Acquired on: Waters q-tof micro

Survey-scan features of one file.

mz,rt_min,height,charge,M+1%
337.275,5.33,2.2e3,-,-
611.546,5.33,1.9e3,-,-
763.114,5.33,1.7e3,-,-
763.264,5.33,1.6e3,2,71
800.558,5.33,6.8e3,-,-
679.435,5.33,3.9e3,-,-
1178.395,5.33,1.6e3,2,173
1191.395,5.34,3.7e3,2,134
1192.926,5.34,1.7e3,-,-
794.609,5.34,1.6e3,-,-
788.373,5.34,1.4e3,-,-
766.574,5.34,5.1e3,1,40
774.610,5.34,2.5e3,-,-
798.090,5.34,1.5e3,-,-
629.551,5.35,7.1e3,1,50
789.888,5.35,2.2e3,-,-
807.589,5.35,1.6e3,-,-
790.458,5.35,1.4e3,3,79
789.140,5.35,9.0e3,-,-
789.289,5.35,6.4e3,-,-
773.576,5.35,2.7e3,-,-
789.443,5.35,2.2e3,2,56
790.081,5.35,1.7e3,-,-
790.283,5.35,1.5e3,-,-
811.096,5.35,2.5e3,-,-
872.567,5.35,1.5e3,-,-
789.758,5.35,1.4e3,-,-
823.593,5.35,1.4e3,-,-
846.647,5.37,9.7e3,1,57
786.582,5.37,3.2e3,-,-
878.590,5.38,1.1e4,1,55
791.552,5.38,3.0e3,-,-
838.558,5.38,2.8e3,-,-
850.662,5.38,2.7e3,-,-
814.549,5.38,1.7e3,-,-
842.578,5.38,1.5e3,-,-
878.673,5.38,1.4e3,-,-
833.651,5.38,7.1e3,-,-
801.559,5.38,2.6e3,-,-
895.572,5.38,1.7e3,-,-
808.584,5.38,1.3e3,-,-
768.579,5.39,3.1e3,1,50
916.681,5.39,2.7e3,-,-
852.586,5.39,9.8e3,1,60
807.634,5.39,5.3e3,1,66
801.639,5.39,4.5e3,-,-
716.561,5.39,3.6e3,-,-
880.592,5.39,2.0e3,-,-
829.576,5.39,1.4e3,-,-
792.636,5.40,4.8e3,1,16
768.566,5.40,3.5e3,-,-
848.669,5.40,2.0e3,-,-
548.541,5.40,7.3e3,-,-
904.602,5.40,5.2e3,1,50
843.655,5.40,3.7e3,-,-
872.683,5.40,2.2e3,1,54
737.608,5.40,1.8e3,-,-
848.626,5.40,6.6e3,-,-
875.666,5.40,1.6e3,1,41
731.578,5.40,1.6e3,-,-
917.677,5.40,1.5e3,-,-
696.648,5.40,1.4e3,1,68
844.613,5.41,4.2e3,-,-
732.568,5.41,2.3e3,-,-
759.568,5.41,1.4e3,-,-
834.654,5.41,4.5e3,-,-
588.535,5.41,3.2e3,1,44
149.024,5.41,2.8e3,-,-
549.544,5.41,2.7e3,-,-
102.128,5.41,2.6e3,-,-
930.617,5.41,1.8e3,1,65
906.612,5.41,1.4e3,-,-
839.634,5.42,2.7e3,-,-
818.653,5.42,2.1e3,-,-
888.667,5.42,1.4e3,-,-
782.603,5.42,1.1e4,1,46
636.556,5.42,4.6e3,-,-
338.341,5.42,2.0e3,-,-
853.655,5.42,2.0e3,1,61
889.652,5.42,1.9e3,-,-
880.602,5.42,1.8e3,-,-
793.575,5.42,1.6e3,-,-
898.698,5.42,1.3e3,1,51
551.375,5.42,3.4e3,2,63
657.484,5.42,3.3e3,1,49
812.535,5.42,2.0e3,1,43
795.559,5.42,1.6e3,-,-
844.581,5.43,2.6e3,1,81
802.561,5.43,2.5e3,1,59
683.503,5.43,1.8e3,-,-
708.506,5.43,1.8e3,-,-
793.600,5.43,1.4e3,-,-
641.509,5.43,3.5e3,1,55
840.566,5.43,1.9e3,-,-
794.570,5.43,6.9e3,1,53
806.597,5.43,3.1e3,-,-
870.631,5.43,2.3e3,1,57
818.579,5.43,2.3e3,1,46
637.559,5.43,2.1e3,1,26
667.527,5.43,2.0e3,1,64
